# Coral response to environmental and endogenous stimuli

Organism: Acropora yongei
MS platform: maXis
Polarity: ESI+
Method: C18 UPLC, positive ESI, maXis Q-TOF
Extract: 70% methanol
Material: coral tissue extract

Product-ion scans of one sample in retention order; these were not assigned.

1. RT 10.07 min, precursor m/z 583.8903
158.963	36
200.949	28
226.952	100
227.963	24
243.943	24
268.849	15
310.932	25
336.933	33
340.907	16
369.898	15
391.186	14
496.302	21
511.409	16
536.803	14

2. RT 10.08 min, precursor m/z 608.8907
134.999	6
159.969	6
174.954	9
198.947	7
200.953	100
226.951	17
249.148	7
265.959	13
270.971	11
271.124	8
336.929	22
337.022	7
554.297	6
607.295	6

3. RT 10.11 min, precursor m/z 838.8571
226.952	83
243.946	14
270.977	13
294.945	37
362.927	65
362.975	14
393.300	26
430.916	100
432.900	15
450.857	13
472.917	15
498.899	23
566.892	20
634.867	14

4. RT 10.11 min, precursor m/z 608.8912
132.990	7
158.966	15
193.071	8
200.952	100
201.956	7
226.955	25
239.968	8
243.942	7
265.957	8
269.959	7
270.982	11
321.859	7
336.927	14
404.917	7

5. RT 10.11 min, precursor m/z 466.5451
123.039	59
158.964	100
159.037	71
196.175	66
215.062	57
226.954	54
270.312	58
307.157	43
329.184	47
401.148	46
401.263	44
445.330	60
464.305	54
464.515	41

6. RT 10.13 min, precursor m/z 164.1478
93.043	6
105.056	7
120.081	39
121.086	13
134.096	100
135.105	91
136.079	6
136.108	23
146.094	8
147.083	6
148.115	18
149.121	32
150.125	6
164.144	22

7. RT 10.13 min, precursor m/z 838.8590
132.986	14
200.951	13
226.953	87
265.962	13
268.937	14
294.943	17
340.892	14
362.930	96
393.314	15
430.910	100
431.918	26
495.853	14
566.872	16
666.823	14

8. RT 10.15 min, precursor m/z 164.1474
91.071	10
106.065	8
108.084	8
119.072	9
120.085	26
120.125	10
134.098	75
135.104	100
136.110	16
146.096	20
148.113	26
149.120	39
150.121	8
164.143	17

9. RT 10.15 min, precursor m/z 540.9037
104.993	10
134.999	18
158.968	19
197.975	16
200.954	100
202.957	12
222.896	11
226.953	36
240.968	11
251.867	13
252.879	12
270.964	11
334.841	13
420.840	11

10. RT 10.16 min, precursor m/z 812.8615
150.130	34
200.954	51
226.952	78
265.978	21
336.088	22
336.929	41
337.937	20
388.852	20
404.919	100
447.298	23
448.385	23
472.904	31
474.938	24
540.888	21

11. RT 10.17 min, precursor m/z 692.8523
158.963	26
200.953	21
216.922	18
218.920	21
226.953	100
264.915	16
294.957	17
336.932	26
352.900	26
404.908	19
423.100	19
472.895	16
607.404	16
689.480	17

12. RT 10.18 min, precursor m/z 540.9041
132.997	13
135.004	29
158.966	20
200.954	100
201.956	12
226.953	26
230.921	12
268.970	13
270.975	12
277.145	11
420.853	11
503.323	11
538.345	12
538.599	13

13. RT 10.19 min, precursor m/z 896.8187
200.952	19
226.953	100
294.937	20
362.926	41
404.913	19
420.890	21
421.911	23
488.884	38
498.917	32
556.917	19
557.870	19
624.867	25
697.085	20
744.823	22

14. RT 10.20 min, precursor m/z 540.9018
135.003	13
158.967	16
160.971	14
161.031	17
200.953	100
216.940	13
232.927	20
265.950	15
269.019	13
270.978	13
311.154	12
325.123	14
415.197	14
473.338	13

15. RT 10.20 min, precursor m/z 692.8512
200.955	52
216.927	39
218.930	16
223.970	15
226.952	100
228.963	17
308.870	14
336.926	25
352.894	22
362.924	15
422.271	19
489.001	23
502.904	19
690.532	19

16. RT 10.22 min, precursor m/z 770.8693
226.951	100
227.958	9
270.974	15
294.939	26
295.942	13
305.169	10
323.154	10
362.929	74
367.010	9
430.914	48
437.183	8
472.917	9
473.900	9
570.814	9

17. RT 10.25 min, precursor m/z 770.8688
158.966	21
221.146	8
226.952	100
228.950	8
294.939	19
336.933	10
344.864	8
362.926	38
369.221	8
382.302	8
413.268	8
430.912	21
431.918	11
582.887	8

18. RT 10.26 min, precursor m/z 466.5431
129.990	50
130.967	38
134.999	34
152.149	40
158.963	100
177.093	49
182.080	35
197.973	52
200.956	33
245.078	37
265.132	37
353.271	47
361.820	56
464.318	39

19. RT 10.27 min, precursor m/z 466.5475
107.964	80
135.006	63
136.011	72
147.977	79
158.963	66
198.956	66
202.962	59
226.951	66
239.127	69
242.301	100
350.404	66
384.835	77
463.434	70
464.291	77

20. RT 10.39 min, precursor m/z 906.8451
226.954	26
242.939	18
362.935	41
363.113	14
363.935	16
430.917	100
432.895	14
498.905	33
499.891	14
519.293	13
566.888	13
634.878	35
649.755	14
771.862	14

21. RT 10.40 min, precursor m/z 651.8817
226.952	100
242.928	15
243.123	15
243.939	17
261.110	16
265.985	16
270.985	16
362.924	20
378.907	21
430.917	19
430.931	30
447.906	45
449.954	17
649.461	18

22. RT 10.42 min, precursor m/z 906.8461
226.953	45
227.963	17
362.926	48
363.079	14
381.303	13
410.856	15
430.914	100
431.926	34
498.898	52
500.910	14
514.892	14
549.875	14
566.886	35
634.876	31

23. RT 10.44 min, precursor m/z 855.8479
158.965	34
226.950	100
362.928	23
378.913	29
430.909	28
443.888	19
446.906	31
447.905	41
514.884	38
515.873	18
515.906	20
583.883	22
650.876	18
666.839	24

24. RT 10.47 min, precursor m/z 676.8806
90.972	15
175.951	16
176.934	16
200.954	100
203.064	17
216.920	16
226.954	70
247.919	16
267.152	16
270.982	25
336.930	35
441.279	15
451.873	19
480.836	17

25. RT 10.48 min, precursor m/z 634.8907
135.004	6
158.965	32
160.970	6
226.952	100
271.977	5
294.938	15
362.915	8
364.919	4
372.282	5
428.142	4
430.919	5
517.316	5
530.852	4
571.788	5

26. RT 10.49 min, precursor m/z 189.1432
108.905	13
132.067	14
133.070	14
134.097	100
135.099	17
149.120	51
150.126	14
159.105	14
160.112	13
161.104	14
173.101	11
174.117	12
186.133	13
189.139	13

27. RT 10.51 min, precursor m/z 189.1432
108.906	7
119.068	7
130.058	7
134.098	100
135.100	12
144.134	8
145.082	6
149.120	42
150.124	9
160.111	10
171.091	9
172.113	8
174.127	11
175.131	6

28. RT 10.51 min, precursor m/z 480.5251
129.987	72
149.025	88
191.179	71
216.926	75
217.154	93
219.032	93
230.927	98
250.162	90
252.870	71
254.289	88
271.902	77
405.261	72
443.280	100
478.344	88

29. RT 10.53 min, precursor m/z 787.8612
158.963	31
226.950	100
276.940	18
294.945	27
309.983	16
310.930	23
311.941	29
362.926	31
378.915	29
443.381	16
446.889	27
447.911	35
540.901	18
784.699	16

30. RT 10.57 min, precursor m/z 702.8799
158.965	15
212.099	4
226.953	100
236.991	4
294.946	13
336.958	4
362.928	21
363.932	5
375.320	4
379.918	4
430.919	10
431.901	4
434.896	9
698.984	4

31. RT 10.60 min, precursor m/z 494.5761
90.978	67
141.961	65
178.093	75
179.069	87
226.961	73
237.147	80
242.943	100
254.140	68
337.162	65
357.144	75
366.237	75
367.182	63
381.297	83
435.284	73

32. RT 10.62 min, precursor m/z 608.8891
158.963	9
200.953	100
202.955	7
226.951	14
265.965	8
265.989	8
268.960	7
270.980	18
294.928	8
332.254	8
337.933	7
401.152	8
420.836	6
447.909	8

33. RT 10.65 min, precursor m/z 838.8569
132.985	11
158.965	26
226.950	82
294.217	11
294.940	16
362.926	82
430.914	100
431.911	24
432.928	10
498.893	17
566.896	17
569.881	9
636.877	12
710.848	10

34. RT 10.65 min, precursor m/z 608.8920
200.952	88
216.919	28
226.952	44
265.963	19
266.969	18
270.978	28
336.928	100
404.907	59
406.961	18
430.904	19
472.906	25
494.856	21
539.257	18
542.071	19

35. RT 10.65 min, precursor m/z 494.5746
134.999	62
161.089	59
216.923	59
218.917	100
226.951	66
233.078	60
244.879	68
279.083	63
295.081	81
332.885	59
408.194	59
449.274	67
490.840	56
492.292	55

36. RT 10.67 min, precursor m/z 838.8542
67.075	10
158.966	13
226.952	90
265.957	10
270.980	12
294.937	28
295.940	10
362.928	45
363.922	12
430.917	100
498.893	29
499.907	12
546.528	11
566.887	19

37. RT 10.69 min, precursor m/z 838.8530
129.983	9
158.966	22
218.920	9
226.953	53
270.985	11
294.939	26
362.929	70
363.932	13
364.932	13
430.916	100
498.823	11
498.906	22
566.889	14
634.883	13

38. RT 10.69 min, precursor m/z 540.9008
129.985	19
135.003	35
158.963	39
197.981	14
198.937	13
200.005	13
200.955	100
201.951	15
226.952	39
265.972	13
267.077	14
270.981	12
333.176	13
539.305	13

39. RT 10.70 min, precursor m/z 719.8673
158.965	33
200.958	19
226.952	100
241.058	19
243.948	26
310.931	28
312.922	18
336.932	19
378.916	23
380.956	20
381.218	18
447.920	17
448.921	17
476.908	18

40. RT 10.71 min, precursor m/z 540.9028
132.995	14
158.972	15
195.106	12
198.933	12
200.954	100
226.952	45
265.963	11
269.077	12
270.912	12
337.933	11
347.048	9
362.944	12
419.012	12
514.789	9

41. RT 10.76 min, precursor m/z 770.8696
158.964	7
226.952	100
227.951	7
294.935	7
352.897	7
362.928	28
362.999	6
397.212	4
413.277	7
422.094	4
430.912	25
431.913	7
443.929	4
566.888	5

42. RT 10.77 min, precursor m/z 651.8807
158.963	45
200.953	18
216.929	18
226.952	100
227.954	17
243.943	34
261.950	15
265.969	16
294.936	35
294.957	15
336.928	19
427.735	15
447.021	15
578.447	17

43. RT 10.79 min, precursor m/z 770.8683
158.964	10
226.954	100
227.955	16
294.942	25
336.917	8
362.929	61
377.284	6
430.916	55
431.914	10
455.973	8
498.909	6
501.053	12
566.896	7
567.468	6

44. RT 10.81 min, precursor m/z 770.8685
158.966	15
226.951	100
226.992	8
227.954	9
294.940	31
345.231	8
362.929	70
363.930	14
430.917	31
431.927	9
451.019	8
498.897	11
499.894	10
767.635	8

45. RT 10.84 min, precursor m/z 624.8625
158.964	23
174.952	24
200.952	19
216.924	31
217.947	11
226.951	100
235.134	12
253.110	18
268.956	13
307.126	12
336.936	16
396.915	11
474.911	13
623.271	12

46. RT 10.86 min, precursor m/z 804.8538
158.969	29
226.951	100
226.979	18
228.971	19
243.943	19
294.944	18
336.926	18
362.924	31
430.906	26
431.944	17
599.873	18
702.892	30
735.850	18
769.459	21

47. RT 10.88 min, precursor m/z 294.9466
90.979	32
90.995	15
118.970	7
137.056	11
158.965	100
160.970	13
161.097	11
175.118	9
226.950	49
227.180	13
235.140	15
237.107	12
271.050	6

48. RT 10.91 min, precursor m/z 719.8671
158.962	31
200.953	17
223.098	19
226.954	100
242.935	20
242.974	17
243.940	30
265.175	17
310.932	17
311.929	17
362.930	20
378.918	31
530.863	18
624.862	17

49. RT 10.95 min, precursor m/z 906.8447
157.068	22
158.963	33
226.950	100
270.977	29
294.946	19
362.926	85
430.915	93
431.915	25
443.921	23
498.899	45
566.894	53
634.879	48
783.867	21
902.603	19

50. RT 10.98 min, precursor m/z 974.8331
158.960	33
226.950	45
270.978	19
362.929	69
430.916	100
446.882	26
498.909	43
499.900	29
513.161	17
566.889	87
567.893	18
634.873	43
702.851	33
770.865	23

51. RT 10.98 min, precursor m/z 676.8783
201.948	15
226.953	32
299.053	19
319.188	15
336.926	100
337.933	16
362.919	21
367.090	19
404.918	83
439.954	17
472.900	34
472.939	19
474.950	26
498.894	16

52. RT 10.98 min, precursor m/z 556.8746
150.123	17
158.962	100
159.037	22
165.048	17
200.952	43
216.921	76
230.930	28
265.962	19
271.977	18
298.921	17
329.239	16
381.303	17
554.360	23
554.870	19

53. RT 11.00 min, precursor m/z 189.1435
106.071	15
106.907	17
107.061	14
134.099	100
135.105	27
145.080	20
149.119	87
150.122	16
151.130	14
160.114	25
161.107	14
171.096	14
174.125	18
175.123	13

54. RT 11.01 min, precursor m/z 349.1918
107.969	23
123.042	16
144.962	18
145.013	15
178.991	6
244.037	13
263.127	20
265.039	21
275.148	17
277.168	17
335.152	24
349.189	100

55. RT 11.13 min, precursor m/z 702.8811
158.966	12
226.953	100
265.969	4
294.940	18
295.973	4
362.929	19
409.216	5
416.888	4
430.117	4
430.919	15
431.911	4
456.886	5
569.374	6
583.185	5

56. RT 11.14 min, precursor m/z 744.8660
158.966	25
226.952	33
265.960	20
298.936	14
336.927	47
404.914	39
405.925	19
430.918	20
472.900	100
473.897	18
474.947	21
540.893	14
599.854	16
608.886	21

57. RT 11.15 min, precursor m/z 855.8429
158.964	36
226.953	100
227.958	16
270.980	27
378.909	18
379.922	16
438.169	20
446.901	25
447.891	24
447.901	23
514.896	27
540.890	14
651.871	18
682.792	14

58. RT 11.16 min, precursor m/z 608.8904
129.986	18
135.002	27
158.964	16
200.953	100
220.927	15
226.948	35
265.963	24
266.972	15
268.948	18
270.981	23
336.926	24
338.925	15
344.347	16
606.401	15

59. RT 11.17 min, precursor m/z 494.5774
156.918	25
158.959	55
195.098	25
226.951	100
226.972	36
242.283	35
242.902	27
249.114	35
270.312	37
321.174	28
353.151	30
357.142	47
360.172	29
381.291	26

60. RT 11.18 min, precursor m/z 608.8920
158.967	10
200.952	100
201.958	11
202.965	7
205.040	7
226.952	20
230.092	9
265.962	11
266.961	7
310.925	7
336.930	13
380.883	7
420.860	7
538.366	9

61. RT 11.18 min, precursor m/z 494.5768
137.053	56
158.969	54
159.967	100
200.954	71
226.956	90
228.225	70
243.290	76
271.311	73
295.307	81
296.173	60
357.149	73
381.295	54
391.210	65
409.224	73

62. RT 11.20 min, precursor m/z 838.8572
226.952	61
227.953	8
294.940	27
362.927	55
363.932	11
365.173	8
430.917	100
431.925	10
437.183	12
498.905	29
499.902	8
502.921	8
566.894	12
702.878	9

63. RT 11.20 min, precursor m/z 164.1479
91.058	7
93.059	6
105.050	8
106.067	15
107.090	8
120.082	18
121.088	7
122.095	6
134.098	56
135.104	100
146.098	6
148.114	25
149.121	29
162.132	7

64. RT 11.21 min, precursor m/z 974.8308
158.969	39
226.955	100
294.947	33
362.926	58
430.916	84
431.915	21
498.903	48
499.909	24
566.895	65
634.875	27
702.866	26
703.858	32
761.766	22
838.839	23

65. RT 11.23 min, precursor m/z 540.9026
129.982	13
135.001	20
200.953	100
200.985	14
202.993	12
203.059	11
216.919	11
226.955	32
265.972	11
268.976	12
270.976	15
306.147	13
384.843	12
539.247	11

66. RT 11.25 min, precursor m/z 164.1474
89.039	7
103.055	5
107.085	5
120.082	16
121.091	13
122.061	6
122.096	5
134.097	100
135.105	90
136.109	16
146.095	6
148.111	24
149.121	26
164.145	15

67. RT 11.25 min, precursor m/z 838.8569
158.965	12
173.072	6
200.957	7
226.952	61
227.957	11
265.971	9
294.942	21
362.926	64
430.915	100
431.917	11
498.173	6
498.902	16
566.892	16
634.885	8

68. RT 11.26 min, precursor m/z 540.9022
129.992	10
135.002	36
158.964	12
200.952	100
226.954	11
270.978	11
294.944	10
298.919	14
305.106	10
406.169	11
496.425	10
507.262	12
523.495	11
538.601	13

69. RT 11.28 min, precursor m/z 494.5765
171.067	98
184.024	98
216.917	96
219.961	82
226.955	100
228.956	77
230.930	93
242.912	86
284.931	89
357.232	77
358.866	91
371.178	96
474.082	91
492.257	98

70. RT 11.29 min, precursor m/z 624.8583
158.969	22
200.954	27
216.925	39
226.951	100
227.954	16
283.057	14
287.048	16
299.119	14
311.010	16
352.892	19
376.889	15
418.109	14
539.046	16
570.861	15

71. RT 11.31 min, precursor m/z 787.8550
158.975	18
195.001	19
226.950	100
242.944	24
243.943	19
293.180	17
311.931	28
362.920	24
369.385	17
378.911	28
430.917	27
544.860	19
734.797	20
784.802	18

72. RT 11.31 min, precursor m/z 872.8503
135.001	24
158.964	51
226.953	100
265.975	23
270.980	23
320.038	26
336.929	28
362.927	47
404.928	27
430.910	60
437.162	24
498.901	45
540.894	25
583.877	29

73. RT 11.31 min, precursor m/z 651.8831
107.971	17
158.966	23
195.006	16
226.951	100
242.930	17
243.941	18
244.976	17
265.265	16
289.129	12
331.978	13
362.932	12
465.202	14
498.316	13
648.567	13

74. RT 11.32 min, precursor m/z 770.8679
158.964	7
226.952	100
227.954	10
228.951	8
281.108	4
291.890	5
294.941	13
304.999	5
362.928	39
430.913	43
495.588	4
502.900	5
556.869	5
566.885	9

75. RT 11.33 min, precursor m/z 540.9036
129.990	15
135.006	26
158.964	25
200.954	100
202.990	11
226.950	28
249.300	12
270.979	11
331.880	13
496.363	13
520.577	11
537.605	12
538.399	12
539.355	11

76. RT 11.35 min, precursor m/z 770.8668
158.966	14
207.105	6
226.952	100
227.954	12
229.097	6
294.942	18
362.885	6
362.931	48
413.274	7
422.879	6
430.916	44
431.133	8
498.909	8
566.886	8

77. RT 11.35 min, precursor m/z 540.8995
135.009	14
179.069	12
200.953	100
201.958	23
226.950	22
265.960	14
268.973	22
269.953	12
270.977	23
298.919	14
336.928	38
378.904	13
379.913	13
493.008	16

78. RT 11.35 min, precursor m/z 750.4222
158.966	12
226.954	38
270.979	16
294.945	13
405.833	12
430.916	12
514.876	12
650.881	13
685.437	12
709.383	100
710.385	37
711.378	62
712.383	17
748.830	13

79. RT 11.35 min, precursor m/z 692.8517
200.952	30
216.921	34
218.126	17
218.921	30
226.953	100
243.949	16
270.981	17
352.898	34
362.927	19
422.871	16
430.921	17
434.876	17
472.902	21
480.923	19

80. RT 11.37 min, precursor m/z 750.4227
135.001	10
200.952	12
226.950	17
336.945	7
420.878	8
478.990	7
507.262	7
669.687	8
709.379	100
710.383	42
711.313	9
711.380	52
712.383	19
713.389	12

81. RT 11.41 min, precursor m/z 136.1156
91.054	5
93.057	6
94.063	6
103.054	4
106.065	29
107.069	3
118.066	5
119.073	3
120.081	48
121.089	100
122.091	13
123.099	3
134.097	17
136.112	39

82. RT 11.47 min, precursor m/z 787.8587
158.960	17
200.952	16
226.950	100
254.943	16
294.936	23
312.004	13
341.167	14
362.926	40
363.929	13
406.961	13
430.912	22
447.902	15
514.880	19
540.909	13

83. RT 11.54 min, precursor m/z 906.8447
158.963	24
226.952	38
294.939	21
338.961	12
362.924	30
416.961	13
422.874	12
430.914	100
431.919	14
498.900	40
499.910	13
566.893	27
634.863	17
838.844	13

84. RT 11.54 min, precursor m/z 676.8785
131.994	16
200.952	32
226.953	50
265.963	40
268.940	17
270.980	40
336.930	78
362.917	36
404.915	100
406.954	15
470.919	15
472.898	14
540.896	20
673.550	16

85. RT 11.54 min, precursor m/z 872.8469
158.965	26
226.953	100
294.937	15
362.921	24
395.048	13
420.892	13
430.911	26
447.904	17
530.869	13
608.880	13
666.822	13
702.858	20
703.851	14
802.574	12

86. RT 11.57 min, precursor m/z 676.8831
129.986	21
174.933	17
200.952	100
226.951	36
265.968	19
268.960	20
270.977	22
294.939	19
336.927	61
362.924	26
372.214	17
404.919	40
436.887	19
624.806	19

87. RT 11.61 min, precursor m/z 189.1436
91.054	14
120.086	12
134.097	100
134.124	15
135.100	25
147.097	12
149.120	84
160.115	17
161.115	18
163.116	13
174.122	12
175.120	12
187.123	14
189.141	21

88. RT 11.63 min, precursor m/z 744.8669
158.967	17
226.951	47
235.131	14
336.930	48
362.931	33
401.941	21
404.909	20
406.949	15
430.919	16
469.919	22
472.899	100
540.892	31
542.953	14
570.871	16

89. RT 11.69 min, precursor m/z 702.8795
158.964	9
162.997	3
226.953	100
227.957	11
228.951	3
229.083	3
244.920	3
244.967	3
294.941	18
362.926	30
377.203	3
430.914	10
498.908	4
610.376	3

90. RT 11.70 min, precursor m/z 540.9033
129.987	18
135.003	18
189.130	18
197.089	27
200.952	100
226.951	46
265.962	20
267.090	16
267.959	18
294.935	16
335.152	14
336.928	14
369.172	15
539.367	14

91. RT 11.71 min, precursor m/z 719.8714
158.969	22
226.955	100
227.970	21
242.931	32
243.940	20
244.930	27
298.916	22
310.928	25
378.908	33
379.920	26
404.920	21
430.918	43
447.900	34
717.536	21
